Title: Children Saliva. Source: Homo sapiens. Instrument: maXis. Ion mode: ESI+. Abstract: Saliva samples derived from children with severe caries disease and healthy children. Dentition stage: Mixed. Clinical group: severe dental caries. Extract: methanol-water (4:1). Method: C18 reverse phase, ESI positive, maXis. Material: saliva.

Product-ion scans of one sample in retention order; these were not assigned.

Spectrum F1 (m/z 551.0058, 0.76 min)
MZ: 144.973, 244.789, 275.964, 300.933, 319.931, 329.973, 349.010, 380.938, 409.165, 473.923, 480.243, 507.717, 515.127, 517.048, 526.986, 527.490, 527.683, 538.500
INTENSITY: 0.22, 0.21, 0.16, 0.22, 0.23, 0.19, 0.19, 0.17, 0.16, 0.37, 0.17, 0.21, 0.18, 0.16, 1.00, 0.65, 0.18, 0.99

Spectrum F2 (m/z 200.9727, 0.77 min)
MZ: 83.945, 114.967, 114.986, 124.945, 124.969, 128.950, 129.951, 130.940, 146.959, 148.137, 158.021, 158.941, 158.963, 159.952, 159.966, 169.977, 176.971, 182.959
INTENSITY: 0.07, 0.10, 0.08, 0.08, 0.16, 0.14, 0.08, 0.09, 0.19, 0.07, 0.08, 0.10, 1.00, 0.07, 0.08, 0.09, 0.46, 0.09

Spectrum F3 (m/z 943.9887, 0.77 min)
MZ: 260.889, 424.475, 516.951, 686.862, 778.755, 807.494, 846.305, 887.084, 895.806, 905.769, 921.988, 943.994
INTENSITY: 0.14, 0.24, 0.13, 0.13, 0.09, 0.04, 0.05, 0.07, 0.05, 0.06, 0.13, 1.00

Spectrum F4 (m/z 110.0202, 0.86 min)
MZ: 78.001, 90.948, 98.893, 99.013, 99.946
INTENSITY: 0.41, 0.33, 0.06, 1.00, 0.24

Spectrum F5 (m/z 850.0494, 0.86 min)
MZ: 236.971, 245.001, 246.998, 299.948, 347.988, 349.990, 441.991, 451.950, 471.980, 523.948, 538.864, 552.015, 610.710, 635.967, 675.988, 807.998, 808.988, 809.997
INTENSITY: 0.07, 0.06, 0.06, 0.05, 0.06, 0.05, 0.05, 0.06, 0.10, 0.05, 0.07, 0.05, 0.08, 0.06, 0.12, 1.00, 0.18, 0.07

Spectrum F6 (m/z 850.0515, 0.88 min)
MZ: 207.030, 221.943, 319.924, 420.005, 451.951, 471.953, 525.628, 544.008, 563.979, 572.381, 605.007, 675.979, 808.000, 808.120, 809.009, 810.013, 813.031, 850.046
INTENSITY: 0.04, 0.05, 0.06, 0.04, 0.04, 0.06, 0.05, 0.07, 0.05, 0.05, 0.04, 0.09, 1.00, 0.04, 0.20, 0.07, 0.04, 0.22

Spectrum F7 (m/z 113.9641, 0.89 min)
MZ: 90.943, 113.963
INTENSITY: 0.03, 1.00

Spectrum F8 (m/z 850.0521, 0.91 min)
MZ: 217.057, 236.958, 271.930, 355.094, 360.941, 431.937, 465.761, 524.967, 563.963, 632.183, 635.964, 655.970, 656.056, 675.982, 723.651, 808.000, 809.022, 850.046
INTENSITY: 0.08, 0.10, 0.06, 0.08, 0.09, 0.06, 0.06, 0.07, 0.07, 0.06, 0.08, 0.08, 0.06, 0.14, 0.08, 1.00, 0.22, 0.45

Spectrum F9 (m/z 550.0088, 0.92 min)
MZ: 216.949, 266.903, 295.253, 320.912, 357.232, 357.771, 371.095, 451.969, 470.970, 496.475, 509.807, 525.956, 527.000, 527.483, 530.015, 538.002, 538.515, 539.020
INTENSITY: 0.30, 0.22, 0.15, 0.16, 0.25, 0.27, 0.21, 0.22, 0.27, 0.30, 0.17, 0.19, 1.00, 0.26, 0.33, 0.25, 0.34, 0.21

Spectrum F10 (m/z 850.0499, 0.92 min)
MZ: 317.927, 340.935, 359.945, 362.932, 449.984, 451.968, 503.940, 554.860, 577.074, 654.182, 675.992, 676.301, 677.008, 808.002, 808.989, 812.473, 836.278, 850.047
INTENSITY: 0.05, 0.05, 0.05, 0.06, 0.07, 0.06, 0.04, 0.05, 0.07, 0.05, 0.14, 0.04, 0.07, 1.00, 0.17, 0.05, 0.06, 0.55

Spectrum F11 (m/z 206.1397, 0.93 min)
MZ: 76.074, 128.951, 141.960, 142.965, 143.998, 145.001, 184.975, 186.955, 188.131, 189.133, 189.154
INTENSITY: 0.50, 0.40, 0.21, 0.75, 0.39, 0.11, 0.43, 1.00, 0.35, 0.41, 0.35

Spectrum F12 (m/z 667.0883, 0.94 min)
MZ: 206.966, 225.927, 227.897, 277.124, 352.967, 393.960, 417.089, 455.998, 475.995, 477.984, 540.016, 558.011, 559.013, 621.945, 622.031, 622.091, 622.253, 623.035
INTENSITY: 0.10, 0.04, 0.04, 0.04, 0.05, 0.07, 0.04, 0.05, 0.07, 0.06, 0.13, 0.04, 0.05, 0.05, 1.00, 0.08, 0.06, 0.12

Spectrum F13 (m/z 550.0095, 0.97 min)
MZ: 113.964, 115.963, 212.918, 340.795, 351.023, 414.762, 429.972, 442.005, 448.121, 482.166, 508.974, 511.490, 525.990, 526.996, 528.002, 538.493, 539.035, 550.007
INTENSITY: 0.50, 0.56, 0.29, 0.23, 0.31, 0.37, 0.29, 0.26, 0.25, 0.25, 0.40, 0.24, 0.28, 1.00, 0.29, 0.28, 0.34, 0.23

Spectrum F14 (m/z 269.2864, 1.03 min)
MZ: 83.084, 97.100, 115.110, 115.962, 131.069, 138.138, 143.106, 167.176, 188.881, 201.161, 228.993, 229.019, 229.088, 230.995, 234.181, 246.007, 263.054, 269.284
INTENSITY: 0.32, 0.21, 0.25, 0.21, 0.25, 0.36, 0.19, 0.24, 0.26, 0.25, 0.19, 0.39, 0.18, 0.28, 0.09, 0.22, 0.18, 1.00

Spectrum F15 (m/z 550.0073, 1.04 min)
MZ: 115.959, 173.056, 203.970, 228.910, 274.062, 307.139, 360.919, 411.935, 420.816, 421.878, 505.318, 508.215, 526.019, 526.989, 528.506, 538.498, 547.087, 547.435
INTENSITY: 0.11, 0.12, 0.14, 0.13, 0.13, 0.10, 0.11, 0.12, 0.09, 0.11, 0.12, 0.11, 0.14, 1.00, 0.16, 0.23, 0.11, 0.18

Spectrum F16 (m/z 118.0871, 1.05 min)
MZ: 117.089, 118.088, 118.125
INTENSITY: 0.14, 1.00, 0.25

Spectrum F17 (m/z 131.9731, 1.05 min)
MZ: 113.963, 114.965
INTENSITY: 1.00, 0.20

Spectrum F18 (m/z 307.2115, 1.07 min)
MZ: 87.047, 121.014, 153.002, 162.041, 181.095, 202.867, 217.157, 223.041, 239.107, 246.132, 260.051, 265.035, 271.216, 279.104, 282.878, 288.228, 290.211, 307.213
INTENSITY: 0.35, 0.42, 0.37, 0.21, 0.26, 0.34, 0.21, 0.22, 0.22, 0.20, 0.23, 0.16, 0.25, 0.18, 0.21, 0.16, 0.17, 1.00

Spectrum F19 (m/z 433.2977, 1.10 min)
MZ: 179.179, 179.997, 180.993, 181.991, 194.999, 214.988, 249.072, 267.111, 283.086, 299.085, 317.078, 323.268, 326.935, 363.120, 388.292, 393.893, 411.015, 433.301
INTENSITY: 0.22, 0.37, 0.32, 0.20, 0.33, 0.19, 0.33, 0.31, 0.14, 0.20, 0.18, 0.17, 0.18, 0.20, 0.26, 0.24, 0.22, 1.00

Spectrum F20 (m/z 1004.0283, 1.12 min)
MZ: 146.028, 306.204, 362.710, 384.815, 572.499, 583.744, 642.791, 647.744, 731.115, 751.927, 766.249, 805.349, 833.628, 902.901, 922.024, 943.991, 945.014, 966.875
INTENSITY: 0.10, 0.13, 0.24, 0.20, 0.17, 0.17, 0.14, 0.16, 0.16, 0.19, 0.25, 0.07, 0.13, 0.09, 0.08, 1.00, 0.07, 0.12

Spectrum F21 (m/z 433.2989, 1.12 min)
MZ: 164.986, 166.983, 179.001, 196.973, 198.020, 201.800, 214.986, 221.010, 229.001, 281.110, 344.848, 349.098, 351.188, 362.999, 393.046, 404.221, 408.846, 433.300
INTENSITY: 0.24, 0.29, 0.16, 0.19, 0.24, 0.11, 0.15, 0.19, 0.98, 0.22, 0.11, 0.31, 0.27, 0.18, 0.31, 0.32, 0.23, 1.00

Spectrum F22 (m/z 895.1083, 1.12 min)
MZ: 337.939, 388.987, 471.961, 493.976, 523.955, 677.996, 800.718, 802.996, 807.996, 808.192, 809.006, 809.989, 849.394, 850.053, 851.047
INTENSITY: 0.14, 0.10, 0.12, 0.08, 0.07, 0.10, 0.09, 0.08, 1.00, 0.10, 0.44, 0.04, 0.05, 0.54, 0.19

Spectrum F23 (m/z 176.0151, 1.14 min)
MZ: 92.899, 106.992, 113.966, 114.969, 115.979, 116.975, 117.941, 125.002, 128.948, 131.991, 132.064, 146.959, 153.018, 158.003, 158.966, 176.014
INTENSITY: 0.07, 0.20, 0.06, 0.05, 0.03, 0.16, 0.06, 0.09, 0.10, 0.06, 0.07, 0.03, 0.03, 1.00, 0.27, 0.09

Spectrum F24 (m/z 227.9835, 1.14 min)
MZ: 80.948, 98.095, 105.883, 114.969, 128.948, 145.924, 163.938, 181.923, 181.968, 182.984, 186.957, 186.988, 186.997, 187.959, 207.007, 210.117, 213.151
INTENSITY: 0.11, 0.11, 0.06, 0.17, 0.12, 0.22, 0.17, 0.09, 0.18, 0.09, 1.00, 0.12, 0.15, 0.12, 0.14, 0.13, 0.09

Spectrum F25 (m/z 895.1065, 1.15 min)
MZ: 247.013, 277.912, 297.861, 299.928, 341.900, 565.885, 657.000, 666.863, 675.955, 693.987, 786.578, 790.963, 807.919, 808.010, 809.002, 850.051, 851.015, 878.460
INTENSITY: 0.23, 0.17, 0.12, 0.12, 0.14, 0.28, 0.12, 0.15, 0.12, 0.12, 0.13, 0.15, 0.13, 1.00, 0.23, 0.52, 0.21, 0.12

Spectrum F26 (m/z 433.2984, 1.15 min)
MZ: 169.019, 179.001, 180.978, 194.997, 213.005, 229.000, 283.931, 292.953, 349.190, 353.208, 363.990, 377.075, 389.233, 392.372, 393.870, 394.187, 405.998, 433.299
INTENSITY: 0.29, 0.77, 0.18, 0.26, 0.27, 0.04, 0.17, 0.08, 0.28, 0.24, 0.18, 0.37, 0.34, 0.33, 0.05, 0.10, 0.17, 1.00

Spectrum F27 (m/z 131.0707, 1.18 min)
MZ: 111.966, 113.070, 113.142, 113.964, 114.064, 131.068
INTENSITY: 0.36, 0.31, 0.09, 0.50, 0.37, 1.00

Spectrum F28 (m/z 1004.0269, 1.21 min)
MZ: 188.122, 395.957, 671.720, 825.936, 877.044, 904.637, 914.577, 922.045, 943.985, 944.990, 945.985
INTENSITY: 0.09, 0.06, 0.09, 0.09, 0.13, 0.13, 0.10, 0.07, 1.00, 0.07, 0.09

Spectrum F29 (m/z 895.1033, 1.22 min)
MZ: 347.982, 348.967, 393.956, 543.971, 548.621, 601.983, 647.753, 655.965, 656.672, 691.887, 774.968, 792.623, 808.010, 809.012, 810.010, 825.716, 850.048, 851.045
INTENSITY: 0.12, 0.13, 0.13, 0.21, 0.09, 0.09, 0.11, 0.16, 0.10, 0.14, 0.08, 0.09, 1.00, 0.27, 0.13, 0.19, 0.63, 0.16

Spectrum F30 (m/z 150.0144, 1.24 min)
MZ: 88.013, 132.001, 150.013
INTENSITY: 0.02, 0.09, 1.00

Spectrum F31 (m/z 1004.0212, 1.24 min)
MZ: 677.847, 679.775, 713.080, 816.391, 833.699, 889.722, 943.994, 944.984, 945.015, 950.038, 956.078, 958.001
INTENSITY: 0.07, 0.11, 0.08, 0.11, 0.10, 0.07, 1.00, 0.09, 0.10, 0.03, 0.06, 0.11

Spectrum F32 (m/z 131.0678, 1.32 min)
MZ: 110.017, 113.059, 113.963, 114.070, 114.980, 115.074, 122.022
INTENSITY: 0.38, 0.72, 1.00, 0.27, 0.13, 0.30, 0.34

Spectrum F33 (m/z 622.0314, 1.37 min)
MZ: 168.004, 252.930, 265.951, 269.944, 271.935, 274.931, 288.930, 310.021, 331.958, 336.938, 349.959, 393.973, 413.976, 455.990, 457.985, 540.004, 558.016, 622.030
INTENSITY: 0.02, 0.02, 0.03, 0.03, 0.03, 0.05, 0.04, 0.03, 0.03, 0.02, 0.03, 0.02, 0.04, 0.04, 0.02, 0.11, 0.03, 1.00

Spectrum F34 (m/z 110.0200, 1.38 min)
MZ: 86.006, 87.005, 96.010, 107.041, 110.021
INTENSITY: 1.00, 0.73, 0.88, 0.67, 0.98

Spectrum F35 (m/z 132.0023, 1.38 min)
MZ: 111.012, 111.026, 113.054, 113.962, 132.002
INTENSITY: 0.14, 0.20, 0.21, 1.00, 0.11

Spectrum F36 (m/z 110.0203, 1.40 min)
MZ: 87.005, 89.007, 99.011, 110.020
INTENSITY: 0.92, 0.96, 0.60, 1.00

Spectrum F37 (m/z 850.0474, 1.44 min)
MZ: 129.049, 245.938, 254.973, 256.965, 263.939, 267.011, 299.929, 499.205, 524.986, 543.979, 557.788, 655.913, 675.974, 808.003, 808.124, 809.003, 809.297, 850.048
INTENSITY: 0.05, 0.05, 0.05, 0.08, 0.05, 0.08, 0.17, 0.06, 0.06, 0.06, 0.05, 0.06, 0.07, 1.00, 0.05, 0.19, 0.08, 0.53

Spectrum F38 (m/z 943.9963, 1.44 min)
MZ: 228.127, 488.984, 622.037, 626.753, 631.362, 631.893, 644.005, 667.931, 748.642, 848.911, 850.033, 862.714, 942.406, 943.988
INTENSITY: 0.09, 0.09, 0.12, 0.08, 0.02, 0.02, 0.06, 0.12, 0.09, 0.05, 0.09, 0.05, 0.07, 1.00

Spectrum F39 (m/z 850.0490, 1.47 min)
MZ: 212.919, 299.931, 317.915, 348.976, 389.954, 439.985, 514.850, 523.950, 583.974, 586.690, 592.911, 652.800, 657.973, 675.971, 696.003, 808.001, 809.004, 850.044
INTENSITY: 0.05, 0.05, 0.06, 0.08, 0.05, 0.05, 0.04, 0.05, 0.05, 0.05, 0.07, 0.05, 0.06, 0.20, 0.07, 1.00, 0.19, 0.31

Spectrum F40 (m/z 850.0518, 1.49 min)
MZ: 246.918, 319.928, 349.866, 371.930, 383.952, 410.033, 431.944, 431.976, 471.957, 500.999, 543.961, 544.005, 563.968, 564.911, 635.986, 808.004, 809.019, 850.063
INTENSITY: 0.06, 0.07, 0.07, 0.06, 0.06, 0.05, 0.06, 0.06, 0.07, 0.06, 0.05, 0.05, 0.06, 0.06, 0.07, 1.00, 0.27, 0.33

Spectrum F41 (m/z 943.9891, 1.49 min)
MZ: 485.732, 547.846, 642.681, 660.766, 667.218, 687.645, 762.132, 789.961, 860.932, 943.996
INTENSITY: 0.08, 0.10, 0.14, 0.10, 0.17, 0.06, 0.14, 0.08, 0.07, 1.00

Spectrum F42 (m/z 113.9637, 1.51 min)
MZ: 86.057, 113.963
INTENSITY: 0.19, 1.00

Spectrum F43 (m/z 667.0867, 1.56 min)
MZ: 272.000, 289.942, 291.930, 341.236, 367.044, 394.943, 413.996, 451.817, 452.859, 455.987, 457.985, 473.892, 475.996, 477.969, 495.998, 540.012, 622.029, 623.043
INTENSITY: 0.05, 0.04, 0.04, 0.03, 0.03, 0.03, 0.04, 0.04, 0.03, 0.03, 0.05, 0.03, 0.12, 0.04, 0.03, 0.15, 1.00, 0.07

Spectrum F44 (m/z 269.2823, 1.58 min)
MZ: 84.092, 97.105, 111.114, 141.160, 171.983, 172.182, 202.881, 203.929, 211.005, 211.941, 228.043, 233.077, 248.003, 251.194, 251.980, 254.982, 265.850, 269.279
INTENSITY: 0.14, 0.11, 0.24, 0.13, 0.22, 0.07, 0.14, 0.16, 0.21, 0.10, 0.11, 0.10, 0.14, 0.18, 0.10, 0.13, 0.11, 1.00

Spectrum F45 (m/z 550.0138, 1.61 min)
MZ: 113.963, 133.972, 350.965, 377.702, 445.712, 498.814, 510.033, 518.479, 525.986, 526.985, 527.504, 528.489, 537.500, 537.996, 538.483, 539.012, 544.937, 550.012
INTENSITY: 0.13, 0.25, 0.14, 0.15, 0.14, 0.18, 0.19, 0.12, 0.45, 1.00, 0.33, 0.13, 0.13, 0.13, 0.14, 0.11, 0.12, 0.13

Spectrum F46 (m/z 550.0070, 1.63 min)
MZ: 115.958, 184.948, 204.051, 206.943, 224.947, 232.953, 291.020, 340.215, 342.909, 372.797, 425.970, 476.718, 493.999, 508.970, 526.993, 527.505, 527.981, 538.499
INTENSITY: 0.37, 0.18, 0.13, 0.17, 0.13, 0.12, 0.15, 0.17, 0.14, 0.16, 0.13, 0.13, 0.18, 0.13, 1.00, 0.15, 0.31, 0.14

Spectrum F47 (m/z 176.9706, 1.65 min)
MZ: 96.960, 106.992, 116.970, 125.000, 128.948, 131.003, 132.005, 132.032, 135.931, 140.106, 141.958, 148.970, 153.942, 158.002, 158.964, 160.954
INTENSITY: 0.14, 0.12, 0.12, 0.16, 0.26, 0.14, 0.22, 0.13, 0.19, 0.16, 0.22, 0.13, 0.05, 1.00, 0.33, 0.11

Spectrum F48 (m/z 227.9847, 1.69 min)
MZ: 100.931, 114.969, 128.950, 136.956, 138.996, 143.997, 145.928, 146.960, 163.940, 168.964, 181.955, 186.957, 188.959, 191.181, 195.144, 199.990, 204.940, 204.966
INTENSITY: 0.14, 0.15, 0.15, 0.16, 0.12, 0.15, 0.19, 0.13, 0.37, 0.11, 0.13, 1.00, 0.11, 0.12, 0.13, 0.13, 0.18, 0.14

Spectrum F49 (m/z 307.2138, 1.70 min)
MZ: 107.071, 139.007, 225.037, 226.095, 229.038, 239.111, 244.094, 264.891, 278.067, 286.107, 287.207, 289.034
INTENSITY: 0.74, 0.49, 0.99, 0.64, 0.12, 0.37, 0.85, 1.00, 0.71, 0.66, 0.63, 0.60

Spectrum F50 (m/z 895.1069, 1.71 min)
MZ: 236.953, 340.968, 343.988, 355.991, 382.903, 392.933, 644.001, 675.672, 698.832, 808.006, 809.001, 850.040, 851.028, 852.049, 855.529
INTENSITY: 0.18, 0.25, 0.06, 0.19, 0.21, 0.17, 0.04, 0.10, 0.21, 1.00, 0.45, 0.84, 0.25, 0.17, 0.12

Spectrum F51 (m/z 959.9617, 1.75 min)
MZ: 537.790, 566.944, 573.860, 599.942, 603.652, 622.956, 646.028, 648.459, 655.675, 697.496, 783.649, 837.921, 903.284, 922.020, 924.957, 957.991
INTENSITY: 0.20, 0.35, 0.32, 0.44, 0.33, 0.21, 0.20, 0.51, 0.27, 0.11, 0.30, 0.42, 0.11, 0.40, 0.22, 1.00

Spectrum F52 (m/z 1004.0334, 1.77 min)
MZ: 84.081, 575.088, 581.654, 613.529, 658.972, 669.174, 700.014, 724.962, 755.062, 756.740, 788.560, 868.685, 873.732, 933.502, 943.973, 944.996, 952.269, 957.981
INTENSITY: 0.18, 0.16, 0.11, 0.09, 0.11, 0.15, 0.15, 0.12, 0.12, 0.10, 0.17, 0.10, 0.10, 0.21, 1.00, 0.18, 0.08, 0.09

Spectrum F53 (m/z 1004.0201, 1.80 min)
MZ: 83.020, 181.023, 718.848, 730.136, 754.319, 834.824, 843.205, 919.717, 922.018, 923.827, 943.991, 944.990, 958.992, 985.008, 988.048, 1001.974
INTENSITY: 0.06, 0.16, 0.09, 0.15, 0.14, 0.07, 0.21, 0.13, 0.09, 0.18, 1.00, 0.22, 0.11, 0.09, 0.04, 0.10

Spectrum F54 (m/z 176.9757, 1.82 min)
MZ: 83.087, 106.931, 106.992, 116.976, 119.055, 125.001, 128.952, 132.001, 133.997, 145.931, 157.999, 158.039, 158.114, 158.874, 158.968, 159.010, 159.976
INTENSITY: 0.19, 0.15, 0.14, 0.22, 0.18, 0.16, 0.25, 0.25, 0.20, 0.16, 1.00, 0.18, 0.03, 0.07, 0.20, 0.10, 0.16

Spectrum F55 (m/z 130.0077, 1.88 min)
MZ: 75.027, 110.017, 112.963
INTENSITY: 1.00, 0.98, 0.84

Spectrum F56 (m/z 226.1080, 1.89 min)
MZ: 98.963, 105.933, 119.934, 128.941, 145.930, 147.118, 151.069, 163.944, 181.946, 184.966, 185.922, 186.094, 186.956, 204.966, 204.986
INTENSITY: 0.20, 0.14, 0.21, 0.10, 0.15, 0.03, 0.11, 0.32, 0.20, 0.31, 0.14, 0.22, 1.00, 0.25, 0.15

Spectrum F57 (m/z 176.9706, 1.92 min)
MZ: 106.995, 116.974, 145.025, 158.004, 158.965
INTENSITY: 0.39, 0.34, 0.04, 1.00, 0.10

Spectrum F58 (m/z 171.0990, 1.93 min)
MZ: 100.040, 125.974, 130.008, 131.933, 148.969, 162.010, 171.099
INTENSITY: 0.27, 0.27, 0.39, 0.48, 0.15, 0.23, 1.00

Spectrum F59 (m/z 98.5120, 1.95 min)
MZ: 78.000, 87.003, 89.504, 98.512
INTENSITY: 0.25, 0.06, 0.04, 1.00

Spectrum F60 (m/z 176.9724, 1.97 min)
MZ: 99.086, 106.991, 107.995, 114.968, 115.035, 124.969, 128.947, 137.026, 152.999, 157.978, 158.005, 158.928, 158.963, 159.967, 160.923, 168.059, 175.049, 176.971
INTENSITY: 0.24, 0.35, 0.18, 0.28, 0.27, 0.23, 0.13, 0.26, 0.26, 0.19, 0.94, 0.15, 1.00, 0.61, 0.04, 0.37, 0.15, 0.41

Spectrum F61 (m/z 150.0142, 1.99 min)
MZ: 88.010, 108.913, 121.969, 128.021, 132.002, 150.015
INTENSITY: 0.13, 0.24, 0.17, 0.18, 0.12, 1.00

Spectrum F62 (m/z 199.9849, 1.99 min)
MZ: 106.993, 128.948, 146.952, 158.001, 158.962, 159.000, 160.972, 181.984, 182.985
INTENSITY: 0.19, 0.16, 0.16, 0.53, 1.00, 0.20, 0.13, 0.13, 0.10

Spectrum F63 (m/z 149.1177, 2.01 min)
MZ: 112.955, 130.005, 130.967, 132.009, 149.115
INTENSITY: 0.22, 1.00, 0.28, 0.52, 0.78

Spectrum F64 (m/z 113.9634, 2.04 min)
MZ: 101.942, 113.964
INTENSITY: 0.29, 1.00

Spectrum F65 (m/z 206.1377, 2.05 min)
MZ: 105.037, 138.007, 140.964, 145.927, 163.937, 167.067, 169.945, 170.119, 181.928, 186.957, 187.958, 193.928, 206.136
INTENSITY: 0.13, 0.08, 0.14, 0.19, 0.09, 0.12, 0.08, 0.19, 0.13, 0.11, 0.17, 0.09, 1.00

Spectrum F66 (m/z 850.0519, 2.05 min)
MZ: 212.915, 240.010, 256.964, 267.008, 347.990, 359.940, 385.255, 399.951, 471.980, 472.959, 488.001, 563.970, 587.533, 636.820, 675.972, 804.975, 808.003, 809.005
INTENSITY: 0.10, 0.15, 0.11, 0.08, 0.09, 0.09, 0.13, 0.16, 0.08, 0.09, 0.15, 0.09, 0.10, 0.11, 0.13, 0.09, 1.00, 0.25

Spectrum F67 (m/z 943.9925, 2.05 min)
MZ: 153.895, 263.851, 347.772, 450.063, 760.763, 822.849, 927.788, 943.998
INTENSITY: 0.08, 0.06, 0.08, 0.04, 0.08, 0.05, 0.03, 1.00

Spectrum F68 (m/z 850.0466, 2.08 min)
MZ: 174.899, 175.991, 226.927, 245.933, 324.921, 422.128, 431.972, 441.995, 451.947, 461.718, 563.963, 695.985, 790.023, 808.001, 808.100, 809.007, 810.012, 850.049
INTENSITY: 0.09, 0.10, 0.11, 0.07, 0.07, 0.09, 0.12, 0.10, 0.11, 0.07, 0.08, 0.07, 0.09, 1.00, 0.08, 0.11, 0.08, 0.52

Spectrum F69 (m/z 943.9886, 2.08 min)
MZ: 413.784, 478.768, 492.790, 672.541, 673.736, 688.104, 722.689, 755.058, 779.781, 849.675, 889.609, 920.169, 922.070, 922.671, 943.999
INTENSITY: 0.04, 0.09, 0.09, 0.08, 0.06, 0.05, 0.05, 0.11, 0.06, 0.05, 0.07, 0.09, 0.08, 0.09, 1.00

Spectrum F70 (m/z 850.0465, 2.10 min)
MZ: 178.984, 226.101, 340.925, 349.975, 471.962, 472.940, 542.731, 543.960, 577.265, 595.222, 675.999, 677.066, 704.609, 807.998, 808.974, 810.005, 817.523, 850.048
INTENSITY: 0.10, 0.08, 0.06, 0.08, 0.07, 0.06, 0.05, 0.08, 0.08, 0.08, 0.12, 0.07, 0.06, 1.00, 0.09, 0.06, 0.07, 0.54

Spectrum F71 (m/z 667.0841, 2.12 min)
MZ: 232.917, 274.925, 291.948, 331.964, 391.978, 395.750, 411.968, 413.945, 428.685, 475.988, 477.987, 478.990, 494.000, 539.995, 558.000, 622.036, 623.033, 665.026
INTENSITY: 0.06, 0.05, 0.09, 0.06, 0.06, 0.13, 0.05, 0.05, 0.08, 0.16, 0.07, 0.05, 0.07, 0.08, 0.11, 1.00, 0.23, 0.07

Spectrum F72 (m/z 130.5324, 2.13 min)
MZ: 88.978, 100.059, 109.023, 110.015, 113.023, 113.059, 113.963, 120.025
INTENSITY: 0.31, 0.25, 0.35, 0.07, 0.33, 0.47, 1.00, 0.26

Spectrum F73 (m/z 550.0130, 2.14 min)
MZ: 115.959, 151.983, 155.084, 155.979, 223.975, 227.038, 235.004, 275.131, 465.802, 510.478, 519.016, 526.996, 527.503, 527.988, 530.002, 531.032, 538.500, 538.542
INTENSITY: 0.24, 0.12, 0.13, 0.12, 0.13, 0.11, 0.13, 0.11, 0.10, 0.13, 0.12, 1.00, 0.20, 0.20, 0.11, 0.13, 0.20, 0.18

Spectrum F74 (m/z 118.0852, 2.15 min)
MZ: 101.001, 118.087
INTENSITY: 0.16, 1.00
